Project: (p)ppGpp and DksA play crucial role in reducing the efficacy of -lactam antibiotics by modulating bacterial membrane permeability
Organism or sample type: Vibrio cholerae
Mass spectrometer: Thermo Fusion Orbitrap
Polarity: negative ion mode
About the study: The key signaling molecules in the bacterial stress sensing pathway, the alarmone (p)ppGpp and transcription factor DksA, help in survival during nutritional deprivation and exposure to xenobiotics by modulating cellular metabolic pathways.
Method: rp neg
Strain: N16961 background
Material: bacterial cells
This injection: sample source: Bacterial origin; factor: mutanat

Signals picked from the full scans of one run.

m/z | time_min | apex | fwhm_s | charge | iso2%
325.8623 | 1.73 | 1.3e4 | 28 | - | -
242.8875 | 1.73 | 1.3e4 | 48 | - | -
220.0089 | 1.73 | 1.2e4 | 9 | - | -
279.9539 | 1.73 | 1.2e4 | 9 | - | -
347.9412 | 1.73 | 1.2e4 | 9 | - | -
192.9898 | 1.73 | 9.9e3 | 9 | - | -
181.0366 | 1.73 | 9.4e3 | 11 | - | -
195.9679 | 1.73 | 8.9e3 | 39 | - | -
287.9965 | 1.73 | 8.0e3 | 9 | - | -
416.8469 | 1.73 | 7.5e3 | 48 | - | -
162.8933 | 1.73 | 7.1e3 | 60 | - | -
185.9939 | 1.73 | 7.0e3 | 11 | - | -
237.9078 | 1.73 | 6.2e3 | 51 | - | -
213.8732 | 1.73 | 6.2e3 | 25 | - | -
288.8770 | 1.73 | 6.1e3 | 9 | - | -
246.8645 | 1.73 | 6.0e3 | 42 | - | -
179.8418 | 1.73 | 5.8e3 | 34 | - | -
307.8960 | 1.73 | 5.4e3 | 37 | - | -
309.8702 | 1.73 | 4.1e3 | 28 | - | -
595.6635 | 1.73 | 4.0e3 | 9 | - | -
173.0091 | 1.76 | 2.7e4 | 14 | - | -
213.0129 | 1.76 | 1.9e4 | 11 | - | -
272.9579 | 1.76 | 1.7e4 | 11 | - | -
420.8413 | 1.76 | 1.4e4 | 39 | - | -
197.8898 | 1.76 | 1.3e4 | 48 | - | -
231.8714 | 1.76 | 1.2e4 | 50 | - | -
424.8183 | 1.76 | 8.8e3 | 41 | - | -
290.8741 | 1.76 | 6.6e3 | 9 | - | -
214.8926 | 1.76 | 6.6e3 | 48 | - | -
163.9287 | 1.76 | 6.4e3 | 62 | - | -
260.9774 | 1.76 | 6.3e3 | 7 | - | -
117.9357 | 1.76 | 5.4e3 | 51 | - | -
277.9678 | 1.76 | 4.5e3 | 7 | - | -
220.8453 | 1.76 | 4.4e3 | 34 | - | -
437.8314 | 1.76 | 4.1e3 | 32 | - | -
161.8756 | 1.76 | 4.1e3 | 35 | - | -
324.8465 | 1.76 | 3.7e3 | 12 | - | -
617.2251 | 1.76 | 3.4e3 | 143 | - | -
179.9362 | 1.79 | 2.6e4 | 53 | - | -
163.9413 | 1.79 | 2.2e4 | 73 | - | -
205.9359 | 1.79 | 1.9e4 | 73 | - | -
209.9491 | 1.79 | 1.1e4 | 37 | - | -
117.0555 | 1.79 | 1.1e4 | 87 | - | -
288.1203 | 1.79 | 9.9e3 | 11 | - | -
323.9004 | 1.79 | 9.6e3 | 69 | - | -
145.9416 | 1.79 | 8.7e3 | 53 | - | -
230.9560 | 1.79 | 7.7e3 | 50 | - | -
224.9089 | 1.79 | 7.6e3 | 44 | - | -
119.9074 | 1.79 | 7.4e3 | 37 | - | -
306.9378 | 1.79 | 7.4e3 | 55 | - | -
325.9013 | 1.79 | 6.2e3 | 58 | - | -
175.9594 | 1.79 | 6.1e3 | 42 | - | -
286.9085 | 1.79 | 4.7e3 | 37 | - | -
257.9138 | 1.82 | 3.3e4 | 62 | - | -
243.0988 | 1.82 | 2.8e4 | 18 | - | -
91.0147 | 1.82 | 8.9e3 | 16 | - | -
488.8288 | 1.82 | 6.5e3 | 39 | - | -
439.8886 | 1.82 | 6.5e3 | 41 | - | -
118.9325 | 1.82 | 5.4e3 | 57 | - | -
159.8937 | 1.82 | 4.7e3 | 104 | - | -
74.0245 | 1.82 | 4.5e3 | 19 | - | -
231.0987 | 1.82 | 4.2e3 | 12 | - | -
327.8774 | 1.82 | 3.8e3 | 21 | - | -
191.9302 | 1.82 | 3.5e3 | 23 | - | -
189.8612 | 1.82 | 3.1e3 | 16 | - | -
116.0352 | 1.85 | 3.2e4 | 154 | - | -
352.8538 | 1.85 | 3.0e4 | 67 | - | -
335.8911 | 1.85 | 1.8e4 | 50 | - | -
299.9193 | 1.85 | 1.6e4 | 50 | - | -
307.8562 | 1.85 | 1.5e4 | 64 | - | -
302.8989 | 1.85 | 7.6e3 | 35 | - | -
228.0490 | 1.85 | 5.5e3 | 7 | - | -
297.9008 | 1.85 | 5.0e3 | 41 | - | -
588.0750 | 1.85 | 4.9e3 | 14 | - | -
330.1309 | 1.85 | 4.7e3 | 12 | - | -
329.8387 | 1.85 | 4.6e3 | 21 | - | -
391.8880 | 1.85 | 4.3e3 | 16 | - | -
173.0068 | 1.85 | 4.2e3 | 46 | - | -
165.8943 | 1.85 | 4.0e3 | 23 | - | -
587.0299 | 1.85 | 3.6e3 | 16 | - | -
410.8126 | 1.85 | 3.3e3 | 35 | - | -
357.8729 | 1.85 | 3.1e3 | 18 | - | -
275.8453 | 1.88 | 2.1e4 | 9 | - | -
172.9623 | 1.88 | 1.9e4 | 11 | - | -
277.9369 | 1.88 | 1.7e4 | 11 | - | -
307.8907 | 1.88 | 1.4e4 | 53 | - | -
250.9787 | 1.88 | 1.4e4 | 9 | - | -
88.9879 | 1.88 | 1.2e4 | 103 | - | -
335.8567 | 1.88 | 1.2e4 | 9 | - | -
161.0090 | 1.88 | 1.2e4 | 9 | - | -
285.8740 | 1.88 | 1.0e4 | 9 | - | -
248.9834 | 1.88 | 1.0e4 | 9 | - | -
356.8308 | 1.88 | 9.8e3 | 41 | - | -
279.8394 | 1.88 | 7.7e3 | 7 | - | -
177.0404 | 1.88 | 5.8e3 | 28 | - | -
378.9187 | 1.88 | 5.6e3 | 34 | - | -
377.8961 | 1.88 | 5.3e3 | 7 | - | -
370.8862 | 1.88 | 5.0e3 | 30 | - | -
367.9067 | 1.88 | 5.0e3 | 37 | - | -
193.0353 | 1.88 | 4.3e3 | 23 | - | -
384.9356 | 1.88 | 3.9e3 | 27 | - | -
88.0120 | 1.88 | 3.5e3 | 23 | - | -
134.0471 | 1.91 | 3.3e4 | 44 | - | -
305.9318 | 1.91 | 3.1e4 | 11 | - | -
277.8424 | 1.91 | 1.8e4 | 9 | - | -
327.9138 | 1.91 | 1.2e4 | 9 | - | -
133.0505 | 1.91 | 1.1e4 | 9 | - | -
252.9969 | 1.91 | 1.0e4 | 11 | - | -
310.9312 | 1.91 | 1.0e4 | 34 | - | -
296.9148 | 1.91 | 1.0e4 | 7 | - | -
136.8629 | 1.91 | 1.0e4 | 14 | - | -
337.8538 | 1.91 | 9.4e3 | 11 | - | -
223.9630 | 1.91 | 7.9e3 | 53 | - | -
287.8713 | 1.91 | 7.9e3 | 9 | - | -
244.9616 | 1.91 | 7.5e3 | 9 | - | -
276.9783 | 1.91 | 6.3e3 | 9 | - | -
395.9011 | 1.91 | 6.1e3 | 11 | - | -
269.9065 | 1.91 | 4.7e3 | 25 | - | -
156.8947 | 1.91 | 4.2e3 | 46 | - | -
403.8788 | 1.91 | 4.2e3 | 18 | - | -
235.9604 | 1.91 | 3.6e3 | 12 | - | -
194.8556 | 1.94 | 7.0e3 | 19 | - | -
259.9339 | 1.94 | 6.6e3 | 37 | - | -
169.8337 | 1.94 | 6.3e3 | 19 | - | -
492.8056 | 1.94 | 5.8e3 | 42 | - | -
172.8301 | 1.94 | 3.7e3 | 14 | - | -
257.9185 | 1.94 | 3.6e3 | 12 | - | -
257.9549 | 1.94 | 3.4e3 | 19 | - | -
410.0275 | 1.94 | 3.1e3 | 14 | - | -
156.0300 | 1.94 | 2.9e3 | 12 | - | -
132.8677 | 1.97 | 3.1e4 | 16 | - | -
554.1235 | 1.97 | 1.5e4 | 25 | - | -
375.8781 | 1.97 | 1.4e4 | 39 | - | -
236.9266 | 1.97 | 1.3e4 | 64 | - | -
159.0298 | 1.97 | 8.7e3 | 18 | - | -
365.8840 | 1.97 | 6.8e3 | 69 | - | -
324.8810 | 1.97 | 5.8e3 | 35 | - | -
350.8584 | 1.97 | 5.7e3 | 48 | - | -
334.8802 | 1.97 | 2.9e3 | 12 | - | -
119.9468 | 2.00 | 3.6e4 | 14 | - | -
303.9137 | 2.00 | 3.2e4 | 51 | - | -
180.9732 | 2.00 | 3.0e4 | 53 | - | -
215.1038 | 2.00 | 1.7e4 | 16 | - | -
143.9353 | 2.00 | 1.4e4 | 44 | - | -
256.8933 | 2.00 | 1.3e4 | 46 | - | -
137.0355 | 2.00 | 1.3e4 | 14 | - | -
123.9463 | 2.00 | 1.0e4 | 73 | - | -
291.8838 | 2.00 | 4.5e3 | 11 | - | -
160.8438 | 2.00 | 4.0e3 | 9 | - | -
181.9376 | 2.00 | 3.1e3 | 27 | - | -
209.0043 | 2.00 | 3.1e3 | 21 | - | -
248.9606 | 2.03 | 2.7e4 | 39 | - | -
242.9437 | 2.03 | 2.3e4 | 50 | - | -
371.9011 | 2.03 | 2.3e4 | 42 | - | -
102.9486 | 2.03 | 9.9e3 | 74 | - | -
223.8396 | 2.03 | 9.7e3 | 48 | - | -
326.9036 | 2.03 | 9.2e3 | 50 | - | -
316.9481 | 2.03 | 9.1e3 | 35 | - | -
226.9661 | 2.03 | 8.8e3 | 44 | - | -
175.9686 | 2.03 | 7.9e3 | 39 | - | -
184.9159 | 2.03 | 7.6e3 | 80 | - | -
443.8657 | 2.03 | 7.1e3 | 44 | - | -
218.8758 | 2.03 | 6.4e3 | 7 | - | -
394.8912 | 2.03 | 6.0e3 | 11 | - | -
166.9242 | 2.03 | 5.5e3 | 46 | - | -
178.9490 | 2.03 | 4.6e3 | 18 | - | -
159.8867 | 2.03 | 4.6e3 | 18 | - | -
511.7926 | 2.03 | 4.3e3 | 32 | - | -
274.8590 | 2.03 | 4.0e3 | 16 | - | -
267.9994 | 2.06 | 3.3e4 | 7 | - | -
314.0049 | 2.06 | 2.4e4 | 7 | - | -
134.8647 | 2.06 | 2.1e4 | 23 | - | -
72.9929 | 2.06 | 1.8e4 | 232 | - | -
398.0486 | 2.06 | 1.7e4 | 11 | - | -
150.9827 | 2.06 | 1.5e4 | 12 | - | -
353.8962 | 2.06 | 1.5e4 | 48 | - | -
335.9875 | 2.06 | 1.0e4 | 12 | - | -
208.9346 | 2.06 | 1.0e4 | 55 | - | -
330.9951 | 2.06 | 9.5e3 | 7 | - | -
309.0132 | 2.06 | 9.3e3 | 9 | - | -
662.1024 | 2.06 | 7.2e3 | 30 | - | -
197.9632 | 2.06 | 6.8e3 | 37 | - | -
283.9134 | 2.06 | 5.6e3 | 35 | - | -
186.9295 | 2.06 | 4.8e3 | 42 | - | -
248.0777 | 2.06 | 4.6e3 | 11 | - | -
173.1182 | 2.06 | 3.8e3 | 18 | - | -
215.8867 | 2.06 | 3.4e3 | 11 | - | -
179.0349 | 2.06 | 2.8e3 | 16 | - | -
228.0068 | 2.09 | 8.9e3 | 9 | - | -
275.0887 | 2.09 | 5.1e3 | 14 | - | -
193.0353 | 2.09 | 4.4e3 | 14 | - | -
588.0756 | 2.09 | 4.3e3 | 9 | - | -
331.0586 | 2.09 | 3.4e3 | 9 | - | -
172.0979 | 2.09 | 3.3e3 | 18 | - | -
252.9947 | 2.12 | 6.6e3 | 18 | - | -
226.8240 | 2.12 | 4.8e3 | 14 | - | -
440.9227 | 2.12 | 4.3e3 | 14 | - | -
301.8956 | 2.15 | 1.9e4 | 11 | - | -
364.0442 | 2.15 | 1.8e4 | 7 | - | -
233.9345 | 2.15 | 1.4e4 | 16 | - | -
237.9156 | 2.15 | 1.1e4 | 9 | - | -
303.8929 | 2.15 | 8.5e3 | 16 | - | -
405.9275 | 2.15 | 6.8e3 | 9 | - | -
267.9080 | 2.15 | 5.8e3 | 7 | - | -
223.9181 | 2.15 | 5.2e3 | 11 | - | -
391.9003 | 2.15 | 5.0e3 | 16 | - | -
235.9189 | 2.18 | 3.4e4 | 9 | - | -
251.9131 | 2.18 | 3.1e4 | 12 | - | -
236.9688 | 2.18 | 2.8e4 | 12 | - | -
342.0056 | 2.18 | 2.5e4 | 9 | - | -
290.9658 | 2.18 | 2.4e4 | 9 | - | -
318.9985 | 2.18 | 2.4e4 | 9 | - | -
285.9623 | 2.18 | 2.3e4 | 9 | - | -
272.9932 | 2.18 | 2.0e4 | 9 | - | -
236.9782 | 2.18 | 2.0e4 | 11 | - | -
391.0198 | 2.18 | 1.9e4 | 7 | - | -
323.9343 | 2.18 | 1.9e4 | 9 | - | -
345.9163 | 2.18 | 1.9e4 | 9 | - | -
419.0185 | 2.18 | 1.8e4 | 9 | - | -
275.8657 | 2.18 | 1.8e4 | 9 | - | -
372.9352 | 2.18 | 1.7e4 | 9 | - | -
294.9749 | 2.18 | 1.5e4 | 9 | - | -
420.9947 | 2.18 | 1.4e4 | 9 | - | -
214.9963 | 2.18 | 1.3e4 | 9 | - | -
253.9101 | 2.18 | 1.3e4 | 12 | - | -
589.9566 | 2.18 | 1.3e4 | 7 | - | -
312.9477 | 2.18 | 1.2e4 | 9 | - | -
239.8890 | 2.18 | 1.2e4 | 9 | - | -
363.9877 | 2.18 | 1.2e4 | 9 | - | -
180.0149 | 2.18 | 1.1e4 | 9 | - | -
267.8983 | 2.18 | 1.0e4 | 9 | - | -
399.0129 | 2.18 | 1.0e4 | 7 | - | -
265.9189 | 2.18 | 9.8e3 | 11 | - | -
434.9839 | 2.18 | 9.5e3 | 7 | - | -
336.9716 | 2.18 | 8.9e3 | 7 | - | -
611.9390 | 2.18 | 8.9e3 | 9 | - | -
517.9357 | 2.18 | 8.8e3 | 9 | - | -
235.0461 | 2.18 | 8.8e3 | 7 | - | -
329.9690 | 2.18 | 8.7e3 | 12 | - | -
292.9613 | 2.18 | 8.5e3 | 7 | - | -
283.8522 | 2.18 | 8.4e3 | 9 | - | -
294.9841 | 2.18 | 7.4e3 | 9 | - | -
404.8850 | 2.18 | 7.4e3 | 9 | - | -
217.9620 | 2.18 | 7.3e3 | 9 | - | -
139.0011 | 2.18 | 6.8e3 | 11 | - | -
470.0695 | 2.18 | 6.7e3 | 7 | - | -
217.9520 | 2.18 | 6.6e3 | 9 | - | -
325.0156 | 2.18 | 6.4e3 | 7 | - | -
208.9157 | 2.18 | 6.3e3 | 9 | - | -
189.9570 | 2.18 | 5.6e3 | 11 | - | -
357.9707 | 2.18 | 5.2e3 | 7 | - | -
347.9134 | 2.18 | 5.1e3 | 7 | - | -
242.8920 | 2.18 | 4.2e3 | 7 | - | -
278.9321 | 2.21 | 2.7e4 | 14 | - | -
117.0310 | 2.21 | 2.7e4 | 9 | - | -
310.9474 | 2.21 | 2.4e4 | 9 | - | -
206.9153 | 2.21 | 2.4e4 | 11 | - | -
245.8784 | 2.21 | 2.0e4 | 11 | - | -
199.9419 | 2.21 | 1.9e4 | 11 | - | -
176.9749 | 2.21 | 1.8e4 | 12 | - | -
223.9789 | 2.21 | 1.7e4 | 12 | - | -
116.6832 | 2.21 | 1.5e4 | 7 | - | -
268.9033 | 2.21 | 1.5e4 | 11 | - | -
147.0298 | 2.21 | 1.4e4 | 19 | - | -
314.9867 | 2.21 | 1.4e4 | 11 | - | -
534.9259 | 2.21 | 9.1e3 | 9 | - | -
117.0323 | 2.21 | 9.0e3 | 9 | - | -
246.9774 | 2.21 | 8.9e3 | 11 | - | -
208.9124 | 2.21 | 7.7e3 | 9 | - | -
235.9349 | 2.21 | 7.5e3 | 7 | - | -
376.9739 | 2.21 | 7.0e3 | 9 | - | -
378.9351 | 2.21 | 6.6e3 | 9 | - | -
117.0932 | 2.21 | 5.7e3 | 7 | - | -
316.9838 | 2.21 | 5.6e3 | 9 | - | -
314.9432 | 2.21 | 5.2e3 | 9 | - | -
286.9747 | 2.21 | 5.1e3 | 7 | - | -
295.9224 | 2.21 | 5.1e3 | 9 | - | -
374.8750 | 2.21 | 4.9e3 | 9 | - | -
507.9069 | 2.21 | 4.4e3 | 9 | - | -
215.9473 | 2.21 | 4.2e3 | 11 | - | -
247.9627 | 2.21 | 3.6e3 | 9 | - | -
407.9164 | 2.21 | 3.4e3 | 7 | - | -
117.0037 | 2.24 | 3.1e4 | 9 | - | -
204.9934 | 2.24 | 3.0e4 | 12 | - | -
232.9885 | 2.24 | 3.0e4 | 14 | - | -
117.0353 | 2.24 | 2.7e4 | 9 | - | -
329.9294 | 2.24 | 2.7e4 | 14 | - | -
196.9599 | 2.24 | 1.3e4 | 12 | - | -
282.9710 | 2.24 | 1.3e4 | 12 | - | -
298.9305 | 2.24 | 1.0e4 | 11 | - | -
423.9326 | 2.24 | 1.0e4 | 11 | - | -
284.9317 | 2.24 | 1.0e4 | 11 | - | -
220.9400 | 2.24 | 9.8e3 | 11 | - | -
151.0260 | 2.24 | 8.6e3 | 12 | - | -
172.9542 | 2.24 | 7.7e3 | 11 | - | -
385.9696 | 2.24 | 7.4e3 | 9 | - | -
144.0301 | 2.24 | 6.8e3 | 11 | - | -
379.9527 | 2.24 | 5.7e3 | 7 | - | -
262.9421 | 2.24 | 5.3e3 | 9 | - | -
204.0337 | 2.24 | 4.8e3 | 16 | - | -
308.9567 | 2.24 | 4.6e3 | 11 | - | -
361.9069 | 2.24 | 4.4e3 | 9 | - | -
245.9471 | 2.24 | 4.2e3 | 11 | - | -
155.8655 | 2.24 | 4.0e3 | 37 | - | -
250.9373 | 2.24 | 3.4e3 | 9 | - | -
95.0249 | 2.24 | 3.1e3 | 28 | - | -
190.9429 | 2.24 | 2.9e3 | 9 | - | -
282.8413 | 2.26 | 1.5e4 | 9 | - | -
274.9764 | 2.26 | 1.3e4 | 9 | - | -
397.9169 | 2.26 | 1.2e4 | 7 | - | -
379.9119 | 2.26 | 8.7e3 | 5 | - | -
286.9321 | 2.26 | 8.1e3 | 11 | - | -
284.8383 | 2.26 | 8.0e3 | 11 | - | -
308.0989 | 2.26 | 6.5e3 | 12 | - | -
252.9818 | 2.26 | 5.0e3 | 11 | - | -
346.9194 | 2.26 | 4.9e3 | 12 | - | -
325.0891 | 2.26 | 4.7e3 | 7 | - | -
241.8991 | 2.29 | 1.6e4 | 12 | - | -
185.8656 | 2.29 | 8.0e3 | 101 | - | -
245.8949 | 2.32 | 2.5e4 | 27 | - | -
309.8565 | 2.32 | 8.0e3 | 88 | - | -
91.2347 | 2.32 | 5.2e3 | 39 | - | -
146.9340 | 2.32 | 4.8e3 | 90 | - | -
323.0288 | 2.32 | 2.7e3 | 11 | - | -
192.9288 | 2.35 | 3.6e4 | 25 | - | -
229.8743 | 2.35 | 2.9e4 | 191 | - | -
224.9214 | 2.35 | 2.1e4 | 88 | - | -
348.8594 | 2.35 | 1.5e4 | 97 | - | -
127.8701 | 2.35 | 1.4e4 | 97 | - | -
226.9093 | 2.35 | 1.4e4 | 92 | - | -
209.9190 | 2.35 | 1.2e4 | 99 | - | -
231.8714 | 2.35 | 1.1e4 | 57 | - | -
242.8876 | 2.35 | 1.1e4 | 99 | - | -
275.9188 | 2.35 | 1.1e4 | 96 | - | -
216.8804 | 2.35 | 1.0e4 | 99 | - | -
136.8630 | 2.35 | 1.0e4 | 14 | - | -
119.9074 | 2.35 | 8.6e3 | 97 | - | -
186.9295 | 2.35 | 6.2e3 | 37 | - | -
182.9193 | 2.35 | 6.1e3 | 73 | - | -
234.8558 | 2.35 | 5.9e3 | 96 | - | -
297.9008 | 2.35 | 5.4e3 | 97 | - | -
209.9354 | 2.35 | 4.7e3 | 96 | - | -
350.8584 | 2.35 | 4.7e3 | 73 | - | -
269.9066 | 2.35 | 4.3e3 | 46 | - | -
161.9135 | 2.35 | 3.0e3 | 23 | - | -
346.0560 | 2.38 | 3.5e4 | 19 | 1 | -
352.8538 | 2.38 | 2.7e4 | 97 | - | -
179.9362 | 2.38 | 2.5e4 | 101 | - | -
228.9603 | 2.38 | 2.1e4 | 213 | - | -
135.9018 | 2.38 | 2.0e4 | 99 | - | -
134.8660 | 2.38 | 1.4e4 | 103 | - | -
218.0670 | 2.38 | 1.3e4 | 11 | - | -
356.8308 | 2.38 | 1.0e4 | 57 | - | -
292.9090 | 2.38 | 9.9e3 | 99 | - | -
320.9039 | 2.38 | 8.5e3 | 28 | - | -
241.8922 | 2.38 | 8.5e3 | 46 | - | -
302.8990 | 2.38 | 8.4e3 | 108 | - | -
219.8627 | 2.38 | 8.1e3 | 35 | - | -
240.9027 | 2.38 | 6.9e3 | 28 | - | -
304.8696 | 2.38 | 5.3e3 | 11 | - | -
165.8943 | 2.38 | 4.7e3 | 25 | - | -
511.7926 | 2.38 | 4.7e3 | 14 | - | -
153.8998 | 2.38 | 4.6e3 | 18 | - | -
126.8808 | 2.38 | 4.6e3 | 73 | - | -
370.9949 | 2.38 | 4.2e3 | 7 | - | -
273.9455 | 2.38 | 4.1e3 | 14 | - | -
193.8155 | 2.38 | 3.8e3 | 37 | - | -
393.8501 | 2.38 | 3.3e3 | 16 | - | -
90.9526 | 2.38 | 3.2e3 | 76 | - | -
359.8712 | 2.38 | 3.0e3 | 12 | - | -
248.0542 | 2.41 | 3.6e4 | 11 | - | -
197.9024 | 2.41 | 2.7e4 | 99 | - | -
180.0666 | 2.41 | 2.5e4 | 12 | - | -
227.8944 | 2.41 | 1.9e4 | 99 | - | -
180.8996 | 2.41 | 1.5e4 | 230 | - | -
324.9894 | 2.41 | 7.7e3 | 11 | - | -
148.9389 | 2.41 | 5.3e3 | 96 | - | -
135.0297 | 2.41 | 3.4e3 | 9 | - | -
173.1182 | 2.41 | 3.2e3 | 9 | - | -
91.0142 | 2.44 | 1.4e4 | 19 | - | -
130.0508 | 2.44 | 1.3e4 | 108 | - | -
173.9261 | 2.44 | 1.2e4 | 138 | - | -
229.0355 | 2.44 | 9.4e3 | 14 | - | -
316.0416 | 2.44 | 9.3e3 | 9 | - | -
238.0253 | 2.44 | 5.6e3 | 9 | - | -
177.8447 | 2.44 | 4.4e3 | 39 | - | -
377.0055 | 2.44 | 3.1e3 | 18 | - | -
191.9304 | 2.44 | 3.1e3 | 18 | - | -
228.9634 | 2.44 | 2.9e3 | 27 | - | -
155.0712 | 2.44 | 2.9e3 | 19 | - | -
325.9970 | 2.44 | 2.8e3 | 9 | - | -
306.0581 | 2.47 | 3.4e4 | 11 | - | -
115.9206 | 2.47 | 3.2e4 | 80 | - | -
134.0471 | 2.47 | 3.2e4 | 35 | - | -
279.0391 | 2.47 | 1.5e4 | 12 | - | -
295.9055 | 2.47 | 5.6e3 | 92 | - | -
281.0362 | 2.47 | 5.3e3 | 9 | - | -
389.0031 | 2.47 | 4.7e3 | 7 | - | -
190.8883 | 2.47 | 4.7e3 | 23 | - | -
213.8831 | 2.47 | 4.2e3 | 16 | - | -
